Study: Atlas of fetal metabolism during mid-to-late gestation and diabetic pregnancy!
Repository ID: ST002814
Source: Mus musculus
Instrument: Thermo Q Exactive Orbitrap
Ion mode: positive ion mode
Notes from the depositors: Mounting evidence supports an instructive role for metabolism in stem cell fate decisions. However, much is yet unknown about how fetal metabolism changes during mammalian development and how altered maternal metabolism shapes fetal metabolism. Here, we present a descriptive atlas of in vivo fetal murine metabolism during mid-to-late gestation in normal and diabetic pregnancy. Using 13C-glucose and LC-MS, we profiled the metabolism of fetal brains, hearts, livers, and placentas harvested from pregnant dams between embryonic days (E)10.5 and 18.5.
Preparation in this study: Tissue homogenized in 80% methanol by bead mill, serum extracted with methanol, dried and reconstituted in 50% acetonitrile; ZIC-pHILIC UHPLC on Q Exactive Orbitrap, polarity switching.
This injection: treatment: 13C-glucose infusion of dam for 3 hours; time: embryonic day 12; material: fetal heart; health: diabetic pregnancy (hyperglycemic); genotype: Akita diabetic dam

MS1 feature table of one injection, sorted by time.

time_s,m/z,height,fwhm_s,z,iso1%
728,147.127,3.8e4,13,-,-
728,207.051,3.1e4,26,-,-
728,173.110,3.0e4,26,-,-
728,225.053,2.9e4,33,-,-
728,369.056,2.7e4,30,-,-
728,477.271,2.6e4,17,-,-
728,267.059,2.6e4,33,-,-
728,147.096,2.6e4,26,-,-
728,212.075,2.2e4,40,-,-
728,363.047,2.1e4,26,-,-
728,244.097,1.8e4,26,-,-
728,402.165,1.8e4,23,-,-
728,285.070,1.7e4,26,-,-
728,461.294,1.6e4,17,-,-
728,340.190,1.6e4,17,-,-
728,212.112,1.6e4,74,-,-
728,385.029,1.2e4,23,-,-
728,377.162,1.1e4,20,-,-
728,393.139,9.7e3,23,-,-
728,130.070,9.1e3,13,-,-
728,253.180,9.0e3,400,-,-
728,351.046,8.7e3,20,-,-
728,307.052,8.5e3,23,-,-
728,195.092,8.5e3,20,-,-
728,284.077,8.2e3,26,-,-
728,111.092,8.0e3,55,-,-
728,82.014,7.9e3,145,-,-
728,169.071,7.4e3,23,-,-
728,286.202,7.3e3,55,-,-
728,367.031,6.5e3,23,-,-
728,198.149,6.3e3,45,-,-
728,220.178,5.6e3,229,-,-
728,150.076,5.5e3,243,-,-
728,388.197,4.7e3,34,-,-
731,147.067,9.3e4,26,-,-
731,147.095,8.8e4,30,-,-
731,212.128,6.5e4,57,-,-
731,147.162,5.2e4,23,-,-
731,147.126,3.8e4,20,-,-
731,212.117,2.1e4,30,-,-
